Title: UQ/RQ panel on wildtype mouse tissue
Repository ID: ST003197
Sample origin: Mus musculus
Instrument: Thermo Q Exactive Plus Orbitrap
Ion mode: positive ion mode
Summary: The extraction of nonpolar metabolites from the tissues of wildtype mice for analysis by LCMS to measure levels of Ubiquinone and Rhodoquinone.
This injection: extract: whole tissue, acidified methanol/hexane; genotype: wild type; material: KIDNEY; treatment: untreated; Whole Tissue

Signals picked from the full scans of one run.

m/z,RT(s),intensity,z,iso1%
851.619,287,2.9e4,-,-
954.767,287,2.8e4,-,-
797.681,287,2.7e4,-,-
716.641,287,2.7e4,-,-
687.559,287,2.7e4,-,-
971.753,287,2.3e4,-,-
645.500,287,2.2e4,-,-
633.486,287,2.2e4,-,-
970.759,287,2.1e4,-,-
685.568,287,2.0e4,-,-
968.751,287,2.0e4,-,-
975.756,287,2.0e4,-,-
748.681,288,6.2e4,1,48
881.682,288,5.9e4,1,83
666.641,288,5.5e4,1,52
658.503,288,3.9e4,-,-
698.602,288,3.9e4,-,-
876.750,288,3.3e4,1,80
750.643,288,2.9e4,-,-
955.754,288,2.6e4,1,80
701.529,288,2.4e4,-,-
766.687,288,2.1e4,-,-
808.731,288,2.0e4,-,-
699.497,288,6.7e4,-,-
657.500,288,5.7e4,-,-
673.476,288,5.6e4,1,52
858.710,288,4.0e4,-,-
703.547,288,3.7e4,-,-
739.509,288,3.6e4,-,-
738.504,288,3.3e4,-,-
842.692,288,2.9e4,-,-
696.573,288,2.6e4,-,-
664.621,288,2.2e4,-,-
775.564,288,2.0e4,-,-
767.514,288,1.9e4,-,-
677.465,288,1.8e4,-,-
910.723,289,6.2e4,-,-
936.734,289,5.6e4,-,-
806.707,289,4.1e4,1,47
930.784,289,3.2e4,-,-
740.500,289,3.0e4,-,-
672.616,290,5.1e4,-,-
849.734,290,2.6e4,-,-
619.529,290,2.4e4,-,-
673.628,290,2.4e4,-,-
875.717,290,2.1e4,-,-
651.552,290,2.1e4,-,-
636.645,290,3.4e4,-,-
843.694,290,3.4e4,1,71
739.633,290,2.0e4,-,-
740.638,290,1.9e4,-,-
790.663,291,6.1e4,1,52
795.607,291,6.1e4,-,-
769.581,291,6.0e4,-,-
743.582,291,4.1e4,-,-
640.630,291,3.8e4,-,-
770.598,291,3.8e4,-,-
842.679,291,3.6e4,-,-
863.659,291,3.0e4,-,-
796.631,291,3.0e4,-,-
625.611,291,3.0e4,-,-
723.507,291,2.7e4,-,-
735.552,291,2.7e4,-,-
830.701,291,2.5e4,-,-
847.618,291,2.5e4,-,-
731.584,291,2.2e4,-,-
764.641,291,6.4e4,1,58
631.555,291,3.0e4,-,-
609.593,291,2.2e4,-,-
889.680,292,4.3e4,-,-
882.706,292,4.1e4,-,-
717.560,292,2.6e4,-,-
768.547,293,4.7e4,-,-
928.761,293,4.0e4,1,59
925.722,293,3.9e4,-,-
804.697,293,3.5e4,-,-
717.552,293,2.7e4,-,-
962.773,293,2.7e4,-,-
712.615,293,2.6e4,-,-
816.660,293,2.5e4,-,-
780.685,293,2.3e4,-,-
713.627,293,2.2e4,-,-
761.573,293,4.7e4,-,-
777.552,293,4.5e4,-,-
819.593,293,3.9e4,-,-
934.715,293,3.5e4,-,-
924.753,293,3.4e4,-,-
762.696,293,3.2e4,1,57
744.565,293,2.7e4,-,-
828.552,293,2.1e4,1,56
936.749,294,5.4e4,-,-
902.742,294,3.2e4,-,-
629.596,294,2.7e4,-,-
764.516,294,2.5e4,-,-
954.784,294,2.4e4,-,-
666.659,294,2.4e4,-,-
808.563,294,2.4e4,-,-
794.605,294,2.3e4,-,-
730.565,294,2.2e4,-,-
809.609,294,2.0e4,-,-
959.736,295,3.1e4,-,-
632.633,295,3.0e4,-,-
964.803,295,2.8e4,-,-
753.538,295,5.6e4,1,51
939.725,295,4.6e4,-,-
820.740,295,2.8e4,-,-
726.625,295,2.5e4,-,-
665.571,295,2.1e4,-,-
671.611,295,2.0e4,-,-
607.528,296,6.0e4,1,20
748.549,296,2.6e4,-,-
687.650,296,2.6e4,-,-
633.543,296,2.2e4,-,-
866.268,296,2.0e4,-,-
958.751,296,1.9e4,-,-
836.737,296,1.7e4,-,-
784.675,296,3.2e4,-,-
778.676,296,2.7e4,-,-
734.630,297,4.8e4,-,-
718.666,297,3.8e4,1,46
636.633,297,3.0e4,-,-
758.586,297,2.9e4,-,-
967.719,297,2.3e4,-,-
965.711,297,2.1e4,-,-
801.603,297,1.8e4,-,-
659.520,298,5.8e4,-,-
605.527,298,5.5e4,-,-
898.751,298,5.1e4,-,-
675.497,298,5.1e4,1,48
608.605,298,3.7e4,-,-
704.511,298,3.5e4,1,47
631.548,298,3.1e4,1,43
656.607,298,2.9e4,-,-
830.694,298,2.7e4,-,-
731.592,298,2.7e4,-,-
944.741,298,2.6e4,-,-
710.505,298,2.4e4,-,-
618.610,298,2.2e4,1,39
619.426,298,2.1e4,-,-
773.429,298,2.1e4,-,-
908.710,298,6.2e4,-,-
837.656,298,4.5e4,1,70
882.711,298,4.1e4,-,-
827.622,298,3.6e4,-,-
688.521,298,3.5e4,-,-
783.601,298,3.4e4,-,-
901.716,298,3.3e4,-,-
743.496,298,3.1e4,-,-
601.514,298,2.9e4,-,-
855.651,298,2.3e4,-,-
775.566,298,2.1e4,-,-
786.616,298,1.9e4,-,-
746.559,298,1.8e4,-,-
851.721,299,6.2e4,-,-
877.737,299,6.0e4,-,-
878.745,299,5.9e4,-,-
813.655,299,4.4e4,-,-
924.765,299,4.1e4,-,-
928.746,299,3.7e4,-,-
864.655,299,3.2e4,-,-
890.665,299,3.0e4,-,-
609.603,299,2.9e4,-,-
764.716,299,2.8e4,-,-
777.574,299,2.1e4,-,-
775.576,299,2.0e4,-,-
852.726,299,5.7e4,-,-
882.693,299,4.0e4,-,-
953.734,299,3.9e4,-,-
760.576,299,2.6e4,-,-
726.636,299,2.5e4,1,60
677.486,299,2.4e4,-,-
776.697,299,2.1e4,-,-
610.391,299,1.9e4,-,-
887.761,300,6.9e4,-,-
858.716,300,6.7e4,1,69
834.735,300,6.1e4,-,-
832.718,300,5.0e4,1,41
927.727,300,4.9e4,-,-
863.662,300,4.7e4,-,-
621.544,300,4.7e4,1,45
812.653,300,3.8e4,-,-
876.775,300,3.6e4,-,-
780.689,300,2.6e4,-,-
799.679,300,2.6e4,-,-
647.565,300,2.5e4,-,-
954.762,300,2.5e4,-,-
844.714,300,2.1e4,-,-
948.775,300,2.0e4,-,-
825.698,301,6.4e4,1,66
642.604,301,5.7e4,1,39
916.702,301,4.4e4,-,-
664.667,301,3.6e4,1,39
794.710,301,2.5e4,-,-
848.773,301,2.2e4,-,-
826.155,301,2.1e4,-,-
769.665,301,1.8e4,-,-
792.706,301,5.5e4,-,-
740.645,301,5.0e4,1,65
930.785,301,4.7e4,-,-
745.596,301,4.6e4,-,-
